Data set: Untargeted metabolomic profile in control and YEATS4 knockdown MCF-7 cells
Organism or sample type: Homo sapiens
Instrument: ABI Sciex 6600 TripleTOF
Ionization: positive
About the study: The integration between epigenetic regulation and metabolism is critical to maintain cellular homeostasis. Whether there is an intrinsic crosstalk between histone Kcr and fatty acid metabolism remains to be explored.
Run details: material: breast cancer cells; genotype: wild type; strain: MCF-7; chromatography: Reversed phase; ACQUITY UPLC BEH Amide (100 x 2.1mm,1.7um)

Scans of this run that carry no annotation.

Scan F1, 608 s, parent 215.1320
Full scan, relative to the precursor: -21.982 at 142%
{69.0716, 1000}, {74.0993, 1000}, {98.9875, 1000}, {109.0994, 524}, {111.0530, 524}, {112.0803, 524}, {114.8436, 524}, {118.0770, 524}, {118.9506, 524}, {121.0335, 1000}, {122.9271, 524}, {123.0830, 524}, {141.1149, 1000}, {170.1594, 1000}

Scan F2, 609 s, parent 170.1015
{57.0724, 65}, {65.0407, 161}, {81.0453, 65}, {83.0618, 65}, {92.0523, 486}, {93.0610, 1000}, {96.0468, 81}, {97.0300, 65}, {124.0907, 240}, {125.0208, 81}, {152.0659, 102}, {153.0745, 65}, {155.0928, 81}, {170.1008, 279}

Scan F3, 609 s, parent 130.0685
{41.0397, 137}, {42.0324, 16}, {43.0231, 16}, {53.0417, 31}, {56.0525, 62}, {57.0714, 154}, {60.9926, 31}, {70.0727, 31}, {77.0399, 275}, {84.0497, 78}, {103.0583, 235}, {105.0466, 47}, {128.0529, 31}, {130.0678, 1000}

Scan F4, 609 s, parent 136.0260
{65.0418, 152}, {67.0301, 150}, {77.0386, 82}, {91.0573, 105}, {92.0294, 187}, {94.0438, 69}, {109.0128, 486}, {119.0380, 1000}, {136.0264, 742}

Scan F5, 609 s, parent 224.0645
{45.0382, 400}, {59.0492, 800}, {73.0674, 400}, {83.0105, 200}, {86.0625, 200}, {87.0510, 400}, {88.0266, 400}, {109.0128, 400}, {119.0396, 1000}, {136.0657, 1000}, {150.0347, 400}, {168.0049, 800}, {207.1577, 400}, {224.0637, 400}

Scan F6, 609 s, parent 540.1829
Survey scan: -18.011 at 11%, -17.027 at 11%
{116.0608, 200}, {117.0926, 200}, {133.0887, 400}, {134.9647, 200}, {223.0929, 600}, {281.0712, 600}, {282.0569, 400}, {283.0539, 1000}, {284.0526, 600}, {285.0720, 600}, {417.0567, 400}, {419.0566, 800}, {450.9063, 400}, {507.1369, 400}

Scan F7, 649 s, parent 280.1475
{57.0713, 225}, {58.0758, 65}, {101.0621, 60}, {121.0319, 43}, {149.0276, 1000}, {150.0312, 918}, {201.0541, 56}, {202.0557, 188}

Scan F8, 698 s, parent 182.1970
{45.0344, 525}, {55.0552, 305}, {59.0512, 729}, {81.0730, 305}, {83.0885, 407}, {91.0531, 848}, {95.0534, 305}, {109.0566, 407}, {119.0516, 508}, {122.0310, 305}, {126.0804, 627}, {136.0818, 441}, {165.0341, 356}, {166.9915, 1000}
